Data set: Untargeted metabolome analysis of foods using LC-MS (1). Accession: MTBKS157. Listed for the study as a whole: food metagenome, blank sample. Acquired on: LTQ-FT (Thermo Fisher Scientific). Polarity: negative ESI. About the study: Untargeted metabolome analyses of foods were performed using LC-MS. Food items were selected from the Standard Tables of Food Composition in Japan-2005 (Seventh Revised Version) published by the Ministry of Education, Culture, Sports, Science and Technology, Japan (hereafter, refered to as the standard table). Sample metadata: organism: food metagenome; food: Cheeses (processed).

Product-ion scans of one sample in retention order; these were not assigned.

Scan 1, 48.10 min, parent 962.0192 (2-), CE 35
strong (>30%): 883.402 945.441 1898.867
medium (5-30%): 585.390 780.193 789.401 919.638 941.085 941.880 944.382

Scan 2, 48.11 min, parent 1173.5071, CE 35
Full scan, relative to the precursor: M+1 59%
strong (>30%): 999.565 1093.495 1094.485 1155.465 1156.400
medium (5-30%): 836.542 1000.507 1069.459 1111.616 1157.433

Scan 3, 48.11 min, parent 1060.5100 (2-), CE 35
strong (>30%): 930.738 1020.629 1933.943 1944.985
medium (5-30%): 716.526 921.338 995.237 1021.796 1031.006 1043.537

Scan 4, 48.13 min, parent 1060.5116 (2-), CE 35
strong (>30%): 1020.563
medium (5-30%): 930.506 1042.589
weak (<5%): 922.045 994.675 1008.672 1011.701 1029.572

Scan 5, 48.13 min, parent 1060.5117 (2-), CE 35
strong (>30%): 1020.600 1917.134
medium (5-30%): 882.267 903.698 921.959 931.226 989.840 994.523 1011.685 1038.700

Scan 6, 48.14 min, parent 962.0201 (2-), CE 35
strong (>30%): 919.492 945.478
medium (5-30%): 585.625 700.293 858.604 865.108 875.592 883.333 884.375 944.392

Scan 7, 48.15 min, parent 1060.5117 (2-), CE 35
strong (>30%): 1021.020
medium (5-30%): 930.935 995.232 1021.692
weak (<5%): 1000.283 1012.145 1043.008 1043.712

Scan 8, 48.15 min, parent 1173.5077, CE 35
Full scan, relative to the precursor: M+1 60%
strong (>30%): 999.546 1000.572 1093.500 1094.574 1155.450 1156.458
medium (5-30%): 836.257 1069.509 1070.535 1157.572

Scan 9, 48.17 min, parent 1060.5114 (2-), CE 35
strong (>30%): 1020.629
medium (5-30%): 1042.559
weak (<5%): 930.595 994.717 1008.621 1011.527 1012.182

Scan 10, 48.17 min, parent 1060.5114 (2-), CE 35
strong (>30%): 1020.589
medium (5-30%): 930.598 999.532 1008.584 1997.112
weak (<5%): 921.672 995.221 1011.769 1021.912 1042.514

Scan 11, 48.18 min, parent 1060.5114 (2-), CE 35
strong (>30%): 1021.056
medium (5-30%): 1043.063
weak (<5%): 930.752 994.934 1008.969 1030.056

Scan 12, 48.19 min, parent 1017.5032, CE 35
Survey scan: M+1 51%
strong (>30%): 999.546 1000.550
medium (5-30%): 374.305 489.410 641.492 733.411 808.465 852.502 982.565 983.575

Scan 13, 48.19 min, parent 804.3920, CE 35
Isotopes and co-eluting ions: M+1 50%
strong (>30%): 786.459
medium (5-30%): 374.243 428.367 489.324 636.454 639.415 742.517
weak (<5%): 595.436 675.466 768.461

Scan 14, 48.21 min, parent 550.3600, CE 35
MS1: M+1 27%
strong (>30%): 227.050
medium (5-30%): 183.145 209.206 322.312 340.350 419.363 437.383 532.500
weak (<5%): 192.128 391.387

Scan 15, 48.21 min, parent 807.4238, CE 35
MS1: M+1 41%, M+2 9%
strong (>30%): 340.217 583.420
medium (5-30%): 320.224 465.381 565.458 632.430 676.448 788.472 789.488 790.551

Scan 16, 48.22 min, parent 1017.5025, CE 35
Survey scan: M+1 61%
strong (>30%): 999.547 1000.548
medium (5-30%): 374.347 641.535 733.588 808.420 852.433 903.636 982.745 983.517

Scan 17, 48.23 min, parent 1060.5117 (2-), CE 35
strong (>30%): 843.383 855.954 931.515 974.664 983.223 1017.475 1021.010 1021.690 1043.387 1044.552

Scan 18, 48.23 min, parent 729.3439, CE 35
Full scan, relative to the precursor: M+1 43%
strong (>30%): 600.357
medium (5-30%): 485.357 487.277 710.672 711.391
weak (<5%): 467.374 468.399 667.604 685.456 692.637

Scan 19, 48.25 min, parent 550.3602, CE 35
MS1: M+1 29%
strong (>30%): 227.035
medium (5-30%): 209.115 322.279 340.369 437.418
weak (<5%): 183.157 192.217 419.349 506.408 532.354

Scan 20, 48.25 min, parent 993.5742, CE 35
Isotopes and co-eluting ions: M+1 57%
strong (>30%): 507.404 654.453 878.550
medium (5-30%): 489.481 696.538 750.457 974.516
weak (<5%): 464.442 636.548 768.565

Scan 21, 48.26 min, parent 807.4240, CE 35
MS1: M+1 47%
strong (>30%): 340.343 583.472
medium (5-30%): 320.283 358.289 448.428 465.374 676.310 788.627 789.508 790.557

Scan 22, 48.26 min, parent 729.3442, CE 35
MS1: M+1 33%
strong (>30%): 600.325
medium (5-30%): 443.543 468.468 485.432 487.446 710.426 711.350
weak (<5%): 623.318 667.500 696.634

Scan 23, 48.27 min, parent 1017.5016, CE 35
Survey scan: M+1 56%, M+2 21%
strong (>30%): 983.514 999.492 1000.540
medium (5-30%): 374.274 489.358 624.404 641.526 733.466 808.564 852.443

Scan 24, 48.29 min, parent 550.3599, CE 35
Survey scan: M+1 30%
strong (>30%): 227.114
medium (5-30%): 183.121 209.176 322.331 340.312 437.320 506.451 532.406
weak (<5%): 391.445 419.443

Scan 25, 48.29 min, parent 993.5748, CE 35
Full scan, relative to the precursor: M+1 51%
strong (>30%): 507.478 654.547 878.585
medium (5-30%): 464.548 489.317 696.503 750.319 974.448
weak (<5%): 636.505 949.637

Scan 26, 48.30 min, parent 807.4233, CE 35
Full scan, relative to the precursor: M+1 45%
strong (>30%): 340.332 583.429 789.359
medium (5-30%): 320.254 448.226 465.360 632.367 676.323 788.444 790.486

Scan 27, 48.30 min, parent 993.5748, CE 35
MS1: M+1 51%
strong (>30%): 507.412 508.430 654.527
medium (5-30%): 489.404 490.497 655.502 696.473 750.363 878.500 879.584

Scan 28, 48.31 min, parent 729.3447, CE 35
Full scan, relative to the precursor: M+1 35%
strong (>30%): 600.325
medium (5-30%): 485.369 685.349 711.317
weak (<5%): 358.337 467.471 487.298 667.495

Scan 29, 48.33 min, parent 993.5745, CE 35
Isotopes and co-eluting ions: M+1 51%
strong (>30%): 507.505 654.509
medium (5-30%): 489.399 636.461 696.438 750.361 878.536
weak (<5%): 379.375 949.536 974.538

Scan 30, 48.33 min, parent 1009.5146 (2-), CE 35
strong (>30%): 879.783 1759.829
medium (5-30%): 831.560 991.890 992.599 1289.614 1662.913 1741.817 1742.835 1760.842

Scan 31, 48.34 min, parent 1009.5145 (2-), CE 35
strong (>30%): 879.544 992.023 1759.807 1977.267
medium (5-30%): 822.645 831.215 1289.699 1663.219 1760.789 1982.976

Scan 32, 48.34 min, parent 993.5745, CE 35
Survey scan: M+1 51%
strong (>30%): 507.409 508.474 654.463
medium (5-30%): 489.421 655.431 696.456 750.244 751.384 878.510 879.561

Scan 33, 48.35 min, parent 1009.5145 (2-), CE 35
strong (>30%): 879.802 992.197 1760.797
medium (5-30%): 711.432 831.411 880.624 1000.799 1289.631 1290.599 1759.847

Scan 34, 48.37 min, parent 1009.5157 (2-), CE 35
strong (>30%): 879.739 992.171 1759.911 1986.946
medium (5-30%): 711.460 831.019 831.817 1289.665 1290.588 1760.867

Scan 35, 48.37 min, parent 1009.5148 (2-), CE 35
strong (>30%): 879.696 1759.784
medium (5-30%): 711.505 831.258 935.756 992.162 1289.590 1662.927 1741.861 1760.836

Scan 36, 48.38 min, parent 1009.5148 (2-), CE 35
strong (>30%): 879.841 992.257 1760.840
medium (5-30%): 831.361 832.199 880.612 1289.604 1290.605 1759.802 1761.852

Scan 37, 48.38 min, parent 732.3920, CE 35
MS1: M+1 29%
strong (>30%): 714.486
medium (5-30%): 489.480 569.438 586.431 603.476 715.465
weak (<5%): 567.518 696.473

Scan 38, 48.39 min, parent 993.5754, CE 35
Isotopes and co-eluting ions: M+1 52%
strong (>30%): 507.368 508.440 654.489 655.523
medium (5-30%): 489.407 490.424 696.399 750.295 878.496 879.555

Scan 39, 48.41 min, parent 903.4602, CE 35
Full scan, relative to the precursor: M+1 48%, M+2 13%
strong (>30%): 374.226 885.438
medium (5-30%): 489.286 527.380 694.584 733.565 738.449 841.533
weak (<5%): 357.353 471.259

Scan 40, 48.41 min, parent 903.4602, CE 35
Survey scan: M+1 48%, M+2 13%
strong (>30%): 374.226 885.475 886.481
medium (5-30%): 489.349 527.345 528.419 694.475 733.469 738.334 841.475

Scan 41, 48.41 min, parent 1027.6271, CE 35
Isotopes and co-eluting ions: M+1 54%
strong (>30%): 896.533 993.571 1010.665
medium (5-30%): 550.623 800.546 861.570 878.553 879.581 913.592 1009.925

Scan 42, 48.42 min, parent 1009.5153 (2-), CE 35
strong (>30%): 879.732 992.033 1759.844 1760.855
medium (5-30%): 711.468 831.243 832.118 992.788 1289.658 1741.770

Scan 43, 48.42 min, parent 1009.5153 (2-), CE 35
strong (>30%): 879.731 1759.789
medium (5-30%): 711.528 831.256 935.798 991.713 992.516 1289.714 1662.904 1760.861

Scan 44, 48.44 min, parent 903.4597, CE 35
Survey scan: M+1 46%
strong (>30%): 374.255 885.450
medium (5-30%): 489.297 527.376 694.538 733.421 738.453 841.580
weak (<5%): 471.436 715.510

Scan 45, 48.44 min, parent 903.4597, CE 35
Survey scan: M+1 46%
strong (>30%): 374.262 885.437 886.465
medium (5-30%): 489.310 527.362 528.362 694.443 733.443 738.385 841.547

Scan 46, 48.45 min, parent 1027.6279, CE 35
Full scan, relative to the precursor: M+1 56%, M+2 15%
strong (>30%): 993.685 1010.601
medium (5-30%): 550.468 686.307 800.549 818.643 878.583 879.556 896.553 913.673

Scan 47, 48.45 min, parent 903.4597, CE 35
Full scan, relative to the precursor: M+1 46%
strong (>30%): 886.485 887.528
medium (5-30%): 374.234 375.293 489.367 490.352 527.387 528.367 734.441 739.394

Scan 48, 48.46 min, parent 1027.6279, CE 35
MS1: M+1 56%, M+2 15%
strong (>30%): 896.542 897.568 993.616 994.669 1010.775 1011.670
medium (5-30%): 550.487 879.619 913.648 914.642

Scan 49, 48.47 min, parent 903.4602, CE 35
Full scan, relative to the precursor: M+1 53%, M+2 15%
strong (>30%): 885.549
medium (5-30%): 374.230 489.256 527.373 694.443 733.523 738.451 841.598
weak (<5%): 471.287 656.425

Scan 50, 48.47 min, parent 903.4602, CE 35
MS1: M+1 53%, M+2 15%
strong (>30%): 374.225 885.444 886.487
medium (5-30%): 375.350 489.323 527.385 694.477 733.439 738.339 841.539

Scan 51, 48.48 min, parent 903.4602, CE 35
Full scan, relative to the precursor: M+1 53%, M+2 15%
strong (>30%): 886.512 887.513
medium (5-30%): 374.215 375.252 489.361 490.436 527.332 528.380 734.468 739.415

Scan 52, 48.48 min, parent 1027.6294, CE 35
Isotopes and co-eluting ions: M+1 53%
strong (>30%): 993.647 1010.551
medium (5-30%): 550.471 800.639 818.575 861.501 878.580 879.563 896.524 913.620

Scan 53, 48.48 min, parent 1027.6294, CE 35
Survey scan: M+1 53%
strong (>30%): 896.580 993.623 994.611 1010.668 1011.635
medium (5-30%): 878.547 879.554 897.588 913.653 1009.952

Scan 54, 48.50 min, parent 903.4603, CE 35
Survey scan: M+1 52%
strong (>30%): 886.471 887.560
medium (5-30%): 374.233 375.256 489.313 490.324 527.344 528.359 734.450 739.463

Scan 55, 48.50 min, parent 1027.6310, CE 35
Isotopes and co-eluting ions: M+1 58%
strong (>30%): 896.559 993.604 994.584 1010.598 1011.628
medium (5-30%): 550.433 879.555 897.672 913.642 914.741

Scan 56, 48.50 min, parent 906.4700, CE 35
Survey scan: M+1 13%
strong (>30%): 887.480 888.474
medium (5-30%): 374.284 375.235 376.240 490.329 528.327 529.351 735.480 740.351

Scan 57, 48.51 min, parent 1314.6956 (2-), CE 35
strong (>30%): 990.806 1184.822 1188.600 1267.075 1292.469 1869.019 1957.911 1980.284
medium (5-30%): 1799.756 1998.451

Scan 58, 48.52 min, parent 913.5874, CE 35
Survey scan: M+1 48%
strong (>30%): 550.545 738.525 782.502
medium (5-30%): 340.237 528.379 571.712 572.518 589.444 663.563 789.486

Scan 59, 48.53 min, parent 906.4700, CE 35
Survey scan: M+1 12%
strong (>30%): 887.475 888.530
medium (5-30%): 374.152 375.227 376.231 491.345 528.371 529.377 735.485 740.386

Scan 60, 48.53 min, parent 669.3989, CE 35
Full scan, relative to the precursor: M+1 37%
strong (>30%): 294.266 471.434 494.496 520.419 538.445
medium (5-30%): 199.172 243.034 276.225 340.349 374.242

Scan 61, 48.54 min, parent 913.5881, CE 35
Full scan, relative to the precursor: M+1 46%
strong (>30%): 550.413 738.529 782.491
medium (5-30%): 340.345 528.436 572.487 589.434 663.516
weak (<5%): 419.325 789.516

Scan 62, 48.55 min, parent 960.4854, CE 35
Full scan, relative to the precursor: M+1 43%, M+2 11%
strong (>30%): 942.468
medium (5-30%): 374.321 489.349 584.342 733.446 751.546 795.419
weak (<5%): 585.552 715.516 898.451

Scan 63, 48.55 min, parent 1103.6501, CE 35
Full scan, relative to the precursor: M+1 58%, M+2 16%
strong (>30%): 878.568 1073.683 1085.644
medium (5-30%): 771.647 848.763 945.618 975.714 1055.462 1086.668
weak (<5%): 540.493

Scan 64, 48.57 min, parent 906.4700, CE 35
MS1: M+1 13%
strong (>30%): 887.451 888.518
medium (5-30%): 374.245 375.216 376.257 490.310 528.350 735.485 740.413 843.497

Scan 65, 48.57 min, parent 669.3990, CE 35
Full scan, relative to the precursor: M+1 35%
strong (>30%): 471.369 520.498 538.477
medium (5-30%): 199.069 243.179 276.244 294.302 296.310 340.273 494.490

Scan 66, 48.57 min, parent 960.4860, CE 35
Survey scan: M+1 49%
strong (>30%): 942.435
medium (5-30%): 374.275 489.286 584.363 733.600 751.458 795.380 898.589
weak (<5%): 715.553 732.998

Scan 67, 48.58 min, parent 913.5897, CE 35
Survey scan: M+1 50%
strong (>30%): 550.552 738.544 782.566
medium (5-30%): 340.284 528.443 572.472 589.554 663.565 788.369 789.356

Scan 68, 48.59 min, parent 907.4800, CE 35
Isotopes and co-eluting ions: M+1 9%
strong (>30%): 888.551 889.492
medium (5-30%): 374.251 375.271 376.281 529.446 530.374 736.484 741.392 887.951

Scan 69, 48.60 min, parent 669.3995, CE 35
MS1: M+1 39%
strong (>30%): 294.270 471.345 494.499 520.380 538.451
medium (5-30%): 199.084 276.272 340.307 374.292 625.563

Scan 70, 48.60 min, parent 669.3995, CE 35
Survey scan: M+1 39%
strong (>30%): 294.214 471.334 520.381 538.401 539.471
medium (5-30%): 199.174 472.458 494.425 495.415 521.457

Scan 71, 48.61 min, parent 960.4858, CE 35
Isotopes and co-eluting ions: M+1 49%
strong (>30%): 942.593
medium (5-30%): 374.302 489.268 584.344 714.367 715.301 733.378 751.496 795.314
weak (<5%): 941.584

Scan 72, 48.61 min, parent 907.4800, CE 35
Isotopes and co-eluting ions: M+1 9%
strong (>30%): 888.447 889.496
medium (5-30%): 374.215 375.289 376.258 377.280 491.431 530.385 736.402 741.397

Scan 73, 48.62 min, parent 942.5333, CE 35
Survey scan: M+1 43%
strong (>30%): 586.487 924.573
medium (5-30%): 604.490 714.444 715.495 732.466
weak (<5%): 439.466 733.566 772.309 777.238

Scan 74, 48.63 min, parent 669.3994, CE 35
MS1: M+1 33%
strong (>30%): 294.162 471.368 520.380 538.369 539.397
medium (5-30%): 199.169 340.311 472.390 494.453 521.386

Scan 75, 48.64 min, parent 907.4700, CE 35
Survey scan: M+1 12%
strong (>30%): 888.481 889.504
medium (5-30%): 374.197 375.265 376.239 491.362 529.378 530.376 736.545 741.425

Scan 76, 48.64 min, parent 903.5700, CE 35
strong (>30%): 885.434
medium (5-30%): 374.294 489.298 527.386 694.453 733.462 738.377 841.468
weak (<5%): 357.187 656.528

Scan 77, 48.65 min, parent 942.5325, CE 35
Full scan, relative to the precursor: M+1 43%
strong (>30%): 586.407 924.553
medium (5-30%): 604.432 714.528 715.490 732.550
weak (<5%): 439.338 475.303 772.559 777.505

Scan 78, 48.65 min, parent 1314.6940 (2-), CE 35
strong (>30%): 1974.241 1986.156
medium (5-30%): 1987.162
weak (<5%): 1296.305 1746.901 1953.443

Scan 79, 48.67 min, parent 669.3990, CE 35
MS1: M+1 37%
strong (>30%): 294.157 471.321 520.429 538.311
medium (5-30%): 199.108 472.341 494.392 495.427 521.373 539.440

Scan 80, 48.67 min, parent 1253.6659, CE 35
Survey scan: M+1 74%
strong (>30%): 1235.632
medium (5-30%): 408.343 473.348 893.549 894.638 1060.681 1104.507 1191.650
weak (<5%): 358.223 779.502

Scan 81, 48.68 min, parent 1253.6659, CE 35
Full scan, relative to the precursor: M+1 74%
strong (>30%): 893.568 1235.625 1236.607
medium (5-30%): 408.313 473.323 894.589 1060.630 1061.703 1104.571 1105.643

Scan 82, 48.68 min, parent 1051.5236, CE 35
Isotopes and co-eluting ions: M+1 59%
strong (>30%): 1033.468
medium (5-30%): 918.784 1015.533
weak (<5%): 1009.609

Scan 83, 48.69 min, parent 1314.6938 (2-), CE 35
strong (>30%): 1065.401 1283.730 1294.897 1944.521 1945.518 1978.067 1997.269 1999.101
medium (5-30%): 1977.241 1998.408

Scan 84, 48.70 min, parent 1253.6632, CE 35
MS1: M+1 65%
strong (>30%): 893.534 1235.648
medium (5-30%): 358.266 408.377 473.344 894.531 1055.437 1060.593 1104.544 1191.666

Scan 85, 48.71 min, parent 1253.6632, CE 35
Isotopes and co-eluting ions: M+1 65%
strong (>30%): 893.620 1104.549 1235.582 1236.601
medium (5-30%): 408.365 473.307 894.539 1060.609 1061.668 1105.672

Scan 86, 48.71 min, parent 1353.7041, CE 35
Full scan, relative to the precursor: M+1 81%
strong (>30%): 1311.604 1335.769 1336.677
medium (5-30%): 1171.641 1188.571 1197.659 1318.544
weak (<5%): 960.588 977.554 1293.741

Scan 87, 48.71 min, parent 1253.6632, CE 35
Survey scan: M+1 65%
strong (>30%): 1236.571 1237.686
medium (5-30%): 473.356 893.627 894.610 895.602 1061.659 1105.564 1106.599 1192.639

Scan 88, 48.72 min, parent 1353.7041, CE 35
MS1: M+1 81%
strong (>30%): 1336.691 1337.648
medium (5-30%): 1188.608 1197.557 1311.658 1312.713 1318.608 1335.652
weak (<5%): 960.595 978.565

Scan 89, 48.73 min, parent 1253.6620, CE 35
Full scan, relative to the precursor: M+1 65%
strong (>30%): 1235.620
medium (5-30%): 358.115 408.372 473.287 893.519 894.642 1060.681 1104.577
weak (<5%): 779.532 1191.571

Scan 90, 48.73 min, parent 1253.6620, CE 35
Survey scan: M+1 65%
strong (>30%): 893.602 1104.523 1235.606 1236.651
medium (5-30%): 358.176 408.330 473.265 894.568 1060.643 1105.654

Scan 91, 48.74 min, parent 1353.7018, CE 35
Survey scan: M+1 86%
strong (>30%): 1335.842 1336.629
medium (5-30%): 1188.705 1197.675 1311.597 1318.654
weak (<5%): 960.529 977.553 1050.570 1293.793

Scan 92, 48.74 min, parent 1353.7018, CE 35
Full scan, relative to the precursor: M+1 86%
strong (>30%): 1311.690 1335.761 1336.660 1337.716
medium (5-30%): 977.650 1188.602 1197.642 1312.752 1318.680 1319.639

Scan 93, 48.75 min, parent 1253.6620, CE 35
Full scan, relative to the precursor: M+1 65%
strong (>30%): 1236.610 1237.623
medium (5-30%): 408.313 473.253 893.605 894.587 895.596 1061.694 1104.751 1105.570

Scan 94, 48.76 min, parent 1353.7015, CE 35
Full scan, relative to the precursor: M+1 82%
strong (>30%): 1336.675
medium (5-30%): 977.565 1188.650 1197.695 1311.646 1318.557 1335.755
weak (<5%): 1050.564 1171.635 1293.525

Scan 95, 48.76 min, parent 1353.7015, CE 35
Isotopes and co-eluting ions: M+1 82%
strong (>30%): 1336.706 1337.668
medium (5-30%): 1188.637 1311.682 1312.724 1318.628 1319.631 1335.787
weak (<5%): 977.635 1171.488

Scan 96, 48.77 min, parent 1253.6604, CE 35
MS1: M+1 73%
strong (>30%): 1236.634 1237.599
medium (5-30%): 408.408 473.302 893.581 894.559 895.617 1061.655 1105.576 1106.583

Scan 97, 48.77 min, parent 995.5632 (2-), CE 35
strong (>30%): 785.178 793.529 832.770 974.871 987.302
medium (5-30%): 439.389 784.525 794.366 823.762 975.769

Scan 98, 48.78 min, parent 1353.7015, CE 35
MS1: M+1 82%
strong (>30%): 1336.739 1337.682 1338.735
medium (5-30%): 1189.644 1312.648 1313.742 1319.664
weak (<5%): 1172.591 1198.557 1320.579

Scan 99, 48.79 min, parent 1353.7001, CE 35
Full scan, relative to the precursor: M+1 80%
strong (>30%): 1336.815 1337.652
medium (5-30%): 1189.620 1198.592 1312.617 1313.674 1319.618 1338.616
weak (<5%): 1294.716 1320.612

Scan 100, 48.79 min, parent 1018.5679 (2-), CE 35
strong (>30%): 889.438 974.562 1000.557 1938.896 1995.239
medium (5-30%): 774.890 845.642 988.860 1002.225 1973.577

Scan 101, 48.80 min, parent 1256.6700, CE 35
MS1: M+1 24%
strong (>30%): 1237.597
medium (5-30%): 473.419 893.673 894.702 895.577 1062.575 1105.511 1106.566 1238.684
weak (<5%): 1193.729

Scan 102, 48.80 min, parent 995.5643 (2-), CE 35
strong (>30%): 784.796 793.773 832.766 974.882
medium (5-30%): 439.407 975.718 987.309 1458.865 1552.768 1569.871

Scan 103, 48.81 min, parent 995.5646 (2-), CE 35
strong (>30%): 439.403 784.832 793.772 823.661 832.737 849.314 974.591 975.200 1551.771 1569.880

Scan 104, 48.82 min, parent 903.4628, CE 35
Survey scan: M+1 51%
strong (>30%): 374.308 885.448
medium (5-30%): 489.288 527.426 694.446 733.539 738.438 841.478
weak (<5%): 471.270 656.509

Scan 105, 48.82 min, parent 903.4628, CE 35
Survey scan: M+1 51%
strong (>30%): 374.267 885.490 886.484
medium (5-30%): 489.326 527.371 528.380 694.517 733.468 738.405 739.391

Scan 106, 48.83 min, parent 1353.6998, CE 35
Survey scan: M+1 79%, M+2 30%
strong (>30%): 1336.808 1337.654
medium (5-30%): 1189.662 1312.622 1319.647 1338.696
weak (<5%): 1172.553 1198.551 1294.780 1313.701

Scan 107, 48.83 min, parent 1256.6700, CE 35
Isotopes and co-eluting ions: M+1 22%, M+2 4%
strong (>30%): 1237.585
medium (5-30%): 893.705 894.571 895.570 896.534 1062.660 1105.575 1106.549 1193.720 1238.707

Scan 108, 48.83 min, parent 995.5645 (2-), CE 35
strong (>30%): 784.748 794.181 832.784 974.856 987.250
medium (5-30%): 793.562 824.168 849.155 1551.809 1570.892

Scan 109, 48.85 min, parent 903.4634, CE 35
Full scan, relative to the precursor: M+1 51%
strong (>30%): 885.533
medium (5-30%): 374.222 489.334 527.326 694.497 733.438 738.442 841.517
weak (<5%): 357.216 471.373

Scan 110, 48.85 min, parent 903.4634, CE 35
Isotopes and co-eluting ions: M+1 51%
strong (>30%): 374.220 885.475 886.461
medium (5-30%): 489.322 527.354 528.338 694.427 733.447 738.387 841.521

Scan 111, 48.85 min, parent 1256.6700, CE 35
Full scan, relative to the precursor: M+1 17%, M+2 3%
strong (>30%): 1237.614
medium (5-30%): 893.632 894.646 895.557 896.590 1062.635 1105.714 1106.583 1193.700 1238.595

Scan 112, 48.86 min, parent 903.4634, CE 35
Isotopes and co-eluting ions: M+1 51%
strong (>30%): 886.468 887.505
medium (5-30%): 374.254 375.231 489.338 490.363 527.373 528.380 734.497 739.393

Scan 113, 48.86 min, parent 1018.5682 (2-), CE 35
strong (>30%): 974.559 997.372 1000.460
medium (5-30%): 534.571 889.570 890.457 966.904 989.491 1001.420 1166.588

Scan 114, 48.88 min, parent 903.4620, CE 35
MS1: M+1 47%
strong (>30%): 374.292 885.463
medium (5-30%): 489.384 527.359 694.529 733.541 738.525 841.521
weak (<5%): 471.338 509.442

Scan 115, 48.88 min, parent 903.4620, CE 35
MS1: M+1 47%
strong (>30%): 374.209 885.471 886.475
medium (5-30%): 375.326 489.343 527.348 528.446 694.419 733.457 738.342

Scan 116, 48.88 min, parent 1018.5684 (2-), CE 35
strong (>30%): 903.522 983.695 996.927 1000.526 1001.417
medium (5-30%): 779.129 876.668 888.591 889.456 1994.786

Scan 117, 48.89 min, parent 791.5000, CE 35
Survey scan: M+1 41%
strong (>30%): 436.419 468.341 773.505
medium (5-30%): 322.318 418.365 424.402
weak (<5%): 450.399 549.371 581.484 747.555

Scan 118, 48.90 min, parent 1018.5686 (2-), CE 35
strong (>30%): 888.062 983.610 1000.008 1000.641 1001.460
medium (5-30%): 753.471 774.033 889.722 903.582 974.537
